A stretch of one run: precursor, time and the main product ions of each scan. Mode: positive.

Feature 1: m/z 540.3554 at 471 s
540.355 100
257.249 31
265.254 29
283.265 21
157.123 11
276.162 10
520.846 10
86.078 9
232.122 9
190.127 9
468.658 9
525.285 9
529.355 8
265.178 8
99.091 8
121.110 8
144.108 8
185.150 8

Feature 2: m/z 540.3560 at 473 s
540.357 100
166.087 20
265.247 17
537.354 17
188.103 16
367.225 16
210.200 16
503.772 15
360.340 15
414.769 15
97.108 15
417.012 15
393.212 15
184.096 14
96.084 13
270.157 13
509.345 13
125.134 13

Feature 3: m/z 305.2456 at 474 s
305.247 100
303.303 36

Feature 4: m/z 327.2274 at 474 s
327.228 100
100.120 21
121.097 18
210.192 18
325.213 17
283.256 15
281.296 15
284.313 15
135.114 14
100.907 14
299.260 14
325.255 13
311.315 12
164.145 12
245.956 12
289.152 11
310.305 10
285.142 10

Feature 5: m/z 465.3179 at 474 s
465.319 100
407.326 29
313.267 19
445.378 18
381.330 17
430.317 16
430.787 15
254.148 15
209.074 14
437.230 14
447.841 14
153.056 14
326.242 14
388.276 14
395.108 13
351.232 13
165.002 13
258.789 13

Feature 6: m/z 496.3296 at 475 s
496.327 100
373.205 18
339.361 17
494.782 17
482.359 17
169.087 16
245.139 16
239.130 15
487.334 15
211.072 14
355.310 14
493.845 14
493.335 14
183.101 13
206.083 13
210.122 13
381.303 13
421.365 13

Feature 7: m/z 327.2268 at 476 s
327.227 100
325.157 17
300.279 16
130.096 15
284.303 14
139.080 14
151.147 13
250.257 11
199.169 10
314.308 9
284.266 8
94.879 8
289.162 8
325.266 8
265.253 6
266.255 6
178.162 4

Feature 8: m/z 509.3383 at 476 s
509.337 100
187.150 18
326.177 11
506.324 10
506.843 10
321.218 10
374.229 10
153.090 10
507.365 10
123.095 9
327.227 9
328.242 9
376.279 9
341.232 9
395.278 9
202.167 9
227.234 9
389.224 9

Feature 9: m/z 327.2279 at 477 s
327.228 100
83.088 37
199.184 29
179.065 25
200.187 25
154.128 24
233.087 23
123.104 21
109.103 20
239.227 20
215.137 20
111.115 18
209.955 18
265.253 17
284.290 17
286.282 17
143.139 16
210.189 16

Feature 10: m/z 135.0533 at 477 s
135.053 100
131.901 36

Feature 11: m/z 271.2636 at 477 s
153.130 100
139.134 89
225.212 89
101.061 80
254.218 73
201.165 57
218.170 54
233.212 46
174.023 30
174.176 20

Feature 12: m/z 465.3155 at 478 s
465.313 100
463.338 14
187.133 10
313.281 10
351.702 9
99.042 8
463.182 8
90.061 8
319.317 8
407.314 8
147.130 7
422.301 7
441.299 7
149.093 7
209.118 7
399.795 7
153.053 7
349.278 7

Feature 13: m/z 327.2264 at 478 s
327.230 100
127.941 19
107.087 17
251.126 15
249.961 14
204.234 13
265.253 13
125.095 13
279.225 12
97.065 12
325.228 12
289.148 11
325.187 11
283.147 11
215.832 11
85.102 10
243.886 10
200.172 9

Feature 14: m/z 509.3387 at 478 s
509.337 100
254.142 14
507.341 13
498.887 12
144.073 11
498.349 11
315.158 10
340.164 10
311.230 9
99.042 9
166.093 9
203.178 9
327.220 9
131.069 9
239.129 9
255.122 8
393.276 8
467.359 8

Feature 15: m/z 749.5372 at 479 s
749.538 100
407.329 8
733.917 8
365.131 7
735.524 7
406.336 6
210.117 6
746.899 6
747.219 6
724.454 5
401.989 5
154.126 5
746.569 5
119.085 5
173.151 4
707.430 4
345.962 4
581.401 4

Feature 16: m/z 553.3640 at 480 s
553.362 100
551.388 17
191.187 11
313.281 11
107.967 10
185.155 9
509.534 9
266.930 9
133.090 9
219.939 9
535.344 9
515.315 9
550.379 9
283.269 8
539.375 8
229.045 8
420.717 8
278.192 7

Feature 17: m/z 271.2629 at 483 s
271.261 100
255.214 23
97.102 21
227.239 21
158.963 18
154.130 18
185.168 18
191.157 16
109.103 15
135.051 11

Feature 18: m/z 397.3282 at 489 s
397.329 100
175.024 6
211.202 6
89.058 5
395.243 5
361.307 5
191.143 5
120.082 5
127.074 5
359.295 5
377.197 4
324.327 4
354.280 4
357.262 4
361.372 4
395.269 4
139.110 4
179.175 4

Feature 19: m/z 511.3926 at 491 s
511.396 100
509.369 9
509.651 9
105.079 7
263.207 7
109.103 7
494.379 6
133.085 6
300.359 6
308.891 6
508.139 6
195.129 6
341.262 6
156.100 6
189.168 6
509.850 5
313.233 5
161.134 5

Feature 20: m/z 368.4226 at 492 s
368.425 100
111.117 8
193.084 8
157.096 8
170.170 7
264.017 7
366.143 7
247.233 7
245.073 6
366.417 6
123.113 6
185.112 6
366.718 6
241.203 6
300.196 5
147.111 5
338.303 5
351.336 5

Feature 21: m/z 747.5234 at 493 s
747.522 100
463.253 19
301.176 15
716.462 14
146.095 14
737.504 13
710.454 13
711.467 13
272.191 12
715.951 12
744.988 12
301.221 12
349.158 12
406.336 12
474.355 12
742.877 12
183.085 11
306.894 11

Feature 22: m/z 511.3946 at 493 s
511.395 100
509.322 12
353.277 11
497.315 11
191.181 11
201.170 11
509.384 11
151.072 10
204.188 10
442.335 10
494.600 10
373.263 10
503.343 10
111.100 10
297.209 10
271.204 9
337.206 9
123.114 9

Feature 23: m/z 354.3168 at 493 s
331.299 100
354.313 62
267.294 37
129.077 35
127.090 30
135.054 30
146.099 27
311.346 27
332.308 27
349.314 27
335.179 25
135.118 24
313.301 24
232.950 24
333.299 24
314.308 22
131.087 21
275.284 19

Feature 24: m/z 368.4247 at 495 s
368.425 100
83.088 12
268.261 9
299.284 9
133.115 8
203.169 8
343.071 8
209.192 8
202.164 8
225.223 7
287.248 7
303.995 7
359.110 7
359.830 6
322.323 6
352.896 6
363.943 6
135.114 6

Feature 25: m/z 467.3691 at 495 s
467.370 100
465.369 27
191.181 12
151.074 11
135.051 11
393.287 11
161.101 10
407.293 10
233.029 10
388.251 9
301.252 9
398.908 9
399.246 9
134.089 9
243.215 9
395.293 9
418.321 9
135.116 8

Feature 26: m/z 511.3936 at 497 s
511.395 100
509.326 24
297.223 16
191.176 14
509.655 10
465.388 9
422.305 8
375.289 8
427.232 8
127.139 7
353.303 7
201.159 7
229.138 7
290.168 7
509.365 7
341.240 7
423.295 7
508.356 7

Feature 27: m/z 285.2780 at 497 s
285.276 100
215.203 34
248.241 30
167.137 27
85.099 26
79.001 25
90.977 25
229.205 25
230.233 25
80.954 23
150.008 21
139.115 20
103.079 14
95.082 13
243.234 12
125.095 11
269.259 8

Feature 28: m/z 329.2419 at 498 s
329.242 100
132.112 22
144.099 22
289.160 20
109.099 19
107.072 19
191.146 19
267.267 17
304.298 16
151.145 16
308.908 15
106.891 14
78.932 14
113.054 14
327.155 13
236.198 8

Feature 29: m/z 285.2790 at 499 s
285.281 100
226.254 17
85.101 16
111.117 15
89.058 14
132.114 14
82.027 14
83.084 14
200.948 14
99.117 13
97.063 13
235.276 13
113.056 13
195.179 12
267.285 12
167.163 12
188.171 12
229.214 12

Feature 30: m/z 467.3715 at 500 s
467.371 100
465.369 16
465.329 16
465.314 11
449.357 11
123.082 11
464.736 10
162.978 9
341.306 9
359.178 9
243.135 9
329.256 9
464.333 9
275.278 8
189.136 8
423.324 8
313.270 7
341.211 7

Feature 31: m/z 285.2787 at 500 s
285.280 100
101.059 39
149.130 25
131.111 25
80.954 19
187.171 19
243.236 19
208.135 18
215.966 17
261.892 17
148.880 17
237.229 17
111.083 17
195.179 17
219.193 16
247.242 16
247.220 15
273.341 14

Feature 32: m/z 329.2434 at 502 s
329.247 100
250.260 44
210.186 40
285.142 38
220.190 36
167.176 35
264.221 35
188.182 34
327.328 34
121.099 33
210.867 33
113.056 29
286.273 28
284.326 26
307.160 24
282.284 22
182.166 18
200.984 16

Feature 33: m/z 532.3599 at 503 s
532.359 100
529.362 8
329.234 7
210.122 7
195.095 6
530.400 6
423.311 5
246.136 5
530.014 5
166.103 5
207.098 5
250.178 5
297.223 5
89.056 4
135.049 4
395.729 4
471.340 4
529.314 4

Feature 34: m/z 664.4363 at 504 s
664.437 100
661.458 50
662.438 41
662.924 38
599.429 36
635.099 32
331.233 30
510.855 28
488.379 25
510.333 24
315.656 23
283.267 21
435.373 21
522.832 21
600.464 21
171.102 20
385.247 20
662.627 20

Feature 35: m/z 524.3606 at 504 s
524.359 100
522.589 8
521.385 6
488.339 5
117.093 5
521.420 4
140.070 4
488.840 4
499.264 4
185.136 4
416.131 4
427.297 4
205.116 3
507.412 3
373.179 3
336.177 3
156.182 3
320.797 3

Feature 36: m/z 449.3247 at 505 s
449.321 100
447.313 20
381.314 15
395.234 13
133.087 12
222.141 11
433.329 11
161.129 10
324.229 10
135.081 9
235.202 9
341.239 9
160.123 9
342.287 9
447.268 8
446.397 8
270.324 8
367.282 7

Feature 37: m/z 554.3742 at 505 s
554.373 100
551.395 25
349.188 19
423.311 18
441.315 18
309.184 18
95.051 17
105.032 17
241.126 16
339.214 16
543.877 16
530.403 15
551.440 15
488.717 15
89.052 14
552.099 14
197.975 13
299.145 13

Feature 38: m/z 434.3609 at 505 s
434.360 100
167.034 23
202.911 23
197.020 22
157.143 20
329.273 19
354.302 19
367.324 19
388.356 19
386.298 19
360.415 17
390.366 17
391.274 17
389.318 16
235.129 15
198.990 14
141.968 12
368.170 10

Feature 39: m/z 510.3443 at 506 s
510.348 100
507.364 25
214.158 16
83.086 14
353.307 13
226.955 12
329.283 12
482.158 11
328.224 11
356.830 11
189.168 10
203.181 10
207.103 10
89.056 10
285.182 10
467.346 10
155.107 9
233.184 9

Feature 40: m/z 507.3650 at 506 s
507.366 100
505.365 14
137.063 13
467.347 13
144.068 11
505.347 10
89.060 9
177.085 9
499.856 9
237.111 9
314.283 9
337.919 9
380.364 9
421.231 8
123.042 8
123.118 8
416.010 8
125.131 8

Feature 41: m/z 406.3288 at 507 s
406.331 100
360.324 15
361.328 7
300.786 5
247.943 5
351.720 5
90.973 5
404.217 5
321.899 4
323.789 4
265.253 4
383.443 4
209.883 4
367.248 4
118.098 4
347.266 3
362.317 3
404.301 3

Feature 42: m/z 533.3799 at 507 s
533.381 100
195.097 14
339.288 6
357.255 6
213.155 5
196.108 5
377.217 5
473.467 5
518.398 5
531.369 5
531.414 5
409.939 5
466.315 5
252.129 5
423.311 5
478.357 5
135.869 5
241.107 4

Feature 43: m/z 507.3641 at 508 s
507.369 100
195.093 20
398.229 19
144.075 18
141.163 18
209.120 16
493.376 15
229.141 15
504.362 15
343.182 14
336.254 14
505.360 14
449.302 13
499.358 13
327.288 13
442.344 13
487.364 13
461.825 12

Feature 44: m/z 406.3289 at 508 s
406.330 100
360.327 15
376.344 4
361.326 3
333.390 3
101.067 2
268.962 2
247.242 2
215.041 2
348.323 2
362.745 2
151.069 2
341.310 2
347.136 2
301.981 2
363.283 2
200.860 2
272.943 2

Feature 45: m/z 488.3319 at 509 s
488.333 100
221.976 16
323.203 13
253.160 11
329.750 11
454.401 11
486.320 11
226.949 10
486.811 10
411.350 10
478.349 10
113.130 10
485.387 10
471.316 10
254.139 9
485.426 9
353.176 9
423.258 9

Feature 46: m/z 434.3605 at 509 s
434.367 100
410.270 35
130.062 33
390.355 33
432.349 33
320.853 31
139.113 29
357.330 28
180.003 27
226.943 26
388.348 26
389.349 26
129.102 25
322.220 25
415.357 25
383.181 23
331.244 22
429.381 15

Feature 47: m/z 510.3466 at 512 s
510.347 100
507.365 15
508.366 13
177.114 9
494.473 9
507.856 9
204.137 8
429.315 8
467.359 8
242.920 8
193.089 7
454.282 7
499.353 7
499.878 7
89.069 7
101.059 7
347.266 7
413.277 7

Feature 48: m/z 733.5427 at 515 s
733.542 100
393.293 8
513.014 7
129.994 6
711.779 6
713.712 6
719.094 6
677.950 6
705.606 6
334.691 6
329.194 6
397.265 6
731.483 6
335.066 5
718.534 5
449.281 5
731.203 5
336.721 5

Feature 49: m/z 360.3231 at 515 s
360.321 100
193.128 16
158.968 15
223.112 14
334.724 13
90.980 10
226.949 10
292.952 9

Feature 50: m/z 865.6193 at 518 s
865.620 100
863.612 15
463.334 11
862.621 10
382.181 9
851.776 9
756.021 9
863.226 9
854.483 9
478.418 8
291.935 8
861.987 8
863.535 8
430.915 8
202.150 8
186.902 8
269.967 8
465.327 8

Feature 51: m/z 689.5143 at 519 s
689.516 100
406.327 12
673.499 12
687.942 9
674.614 8
449.272 7
81.034 6
387.240 6
428.931 6
687.475 6
601.438 6
619.428 6
332.925 6
556.862 6
189.135 5
335.215 5
416.273 5
542.880 5

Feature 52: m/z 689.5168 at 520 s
689.516 100
549.392 14
687.544 14
482.319 14
404.177 13
658.170 12
335.153 12
350.352 12
605.445 12
374.356 11
158.963 11
280.900 11
407.201 11
335.217 11
308.024 10
537.370 10
676.925 10
687.698 10

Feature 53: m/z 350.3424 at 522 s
350.343 100
348.219 25
101.063 24
239.104 24
249.223 22
284.118 22
303.306 20
281.990 20
101.097 19
226.973 16
321.321 15
348.286 14
194.160 13
311.114 6

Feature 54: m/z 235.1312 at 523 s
235.130 100
194.049 41
142.900 8
216.235 4

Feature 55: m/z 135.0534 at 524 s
135.053 100
122.605 11

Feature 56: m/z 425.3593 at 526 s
425.360 100
218.919 15
149.132 12
142.100 10
325.739 10
127.121 9
264.133 8
362.340 8
121.106 8
226.958 8
325.326 8
217.172 7
360.323 7
109.103 7
255.132 7
351.358 7
411.358 6
393.346 6

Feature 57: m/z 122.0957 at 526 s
122.093 100
103.951 24
107.068 21

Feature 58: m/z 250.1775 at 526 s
250.180 100
123.079 30
227.030 21
185.862 5

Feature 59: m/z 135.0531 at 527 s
135.051 100
115.968 53

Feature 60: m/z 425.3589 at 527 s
425.363 100
177.178 8
390.881 8
338.336 7
423.337 7
324.326 7
377.321 7
145.096 7
143.105 7
186.839 7
351.313 7
101.055 6
269.223 6
383.356 6
90.977 6
392.121 6
311.184 5
355.253 5

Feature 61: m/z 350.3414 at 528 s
350.342 100
240.228 28
348.315 26
158.965 19
315.299 19
123.119 16
196.174 16
135.056 15
347.276 15
302.932 15
238.213 14
268.316 14
165.168 12
242.796 8
216.931 7

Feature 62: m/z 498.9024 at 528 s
226.953 100
90.977 49
362.927 47
497.386 37
158.975 36
294.929 33
465.319 33
497.355 30
215.131 29
162.009 29
434.303 25
451.421 25
103.044 24
496.380 24
385.341 23
457.122 23
479.349 23
494.490 22

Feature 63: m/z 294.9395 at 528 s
226.953 100
158.964 83
90.977 82
215.975 46
135.994 42
85.105 39
153.130 36
227.966 34
293.262 28
97.102 24
293.126 21

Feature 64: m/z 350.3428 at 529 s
350.343 100
226.955 21
97.059 19
333.306 18
184.074 18
111.113 17
305.273 17
95.080 15
260.028 15
290.324 13

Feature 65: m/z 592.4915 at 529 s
592.492 100
589.404 34
590.397 24
590.451 20
157.015 17
117.097 16
337.137 16
574.859 15
320.874 14
588.814 14
183.139 14
273.163 14
139.073 13
575.421 13
161.114 13
181.086 12
511.309 12
119.083 12

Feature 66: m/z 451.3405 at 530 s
451.339 100
261.027 38
279.165 32
229.274 30
173.117 30
360.312 29
449.386 28
404.311 26
239.083 25
340.017 23
380.030 23
301.214 22
90.979 22
449.272 21
135.116 21
158.963 21
338.343 21
449.319 21

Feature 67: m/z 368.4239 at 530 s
368.426 100
232.905 30
250.871 28
190.163 27
298.968 25
324.323 22
259.871 12
312.192 12
363.253 7

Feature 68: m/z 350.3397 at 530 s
350.340 100
211.865 22
348.297 22
128.087 20
226.949 19
237.223 19
224.198 19
161.129 18
109.103 17
260.230 16
291.151 16
97.102 14
143.088 14
333.322 11
248.094 3

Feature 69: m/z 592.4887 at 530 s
592.490 100
590.420 44
452.336 41
456.837 41
549.350 36
573.362 34
590.147 33
308.178 33
453.875 33
571.345 31
171.138 31
556.768 31
242.917 30
327.224 27
590.504 27
590.881 27
283.140 26
453.418 26

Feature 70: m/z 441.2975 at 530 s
441.296 100
173.046 40
367.339 38
243.945 37
377.305 36
85.057 35
287.241 32
307.923 31
439.504 30
105.067 29
315.141 29
253.191 27
259.205 25
351.127 25
434.975 25
324.276 24
439.341 24
162.924 24

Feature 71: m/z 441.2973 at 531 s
441.297 100
225.047 14
395.341 13
439.333 13
189.023 12
363.916 11
175.952 11
438.785 11
425.437 10
193.155 10
262.233 10
339.251 10
208.132 9
304.856 9
316.158 9
357.164 9
438.407 9
166.164 8

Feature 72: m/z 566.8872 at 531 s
226.949 100
565.039 42
430.910 37
104.965 25
276.873 24
564.340 24
158.964 23
226.871 23
565.304 23
157.095 22
271.289 21
563.862 21
294.964 21
441.311 21
375.260 20
418.996 20
237.106 18
302.914 18

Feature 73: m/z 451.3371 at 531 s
451.344 100
449.361 38
449.314 28
260.031 28
146.123 26
294.711 26
366.109 25
149.093 22
320.231 22
368.819 20
448.303 20
381.318 19
449.200 18
200.257 15
413.300 12
449.268 12
259.016 11
339.298 11

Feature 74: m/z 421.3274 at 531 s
421.323 100
127.146 38
149.025 37
167.039 34
203.066 31
374.294 28
216.967 28
293.184 26
419.338 26
226.955 24
375.303 23
247.123 23
419.272 22
265.026 21
254.281 19
305.162 18
286.891 15
308.289 13

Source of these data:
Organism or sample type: Homo sapiens
MS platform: maXis
Material: hand skin swab
Extract: ethanol-water (1:1)
Clinical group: healthy
Method: C18 reverse phase, ESI positive, maXis
Project: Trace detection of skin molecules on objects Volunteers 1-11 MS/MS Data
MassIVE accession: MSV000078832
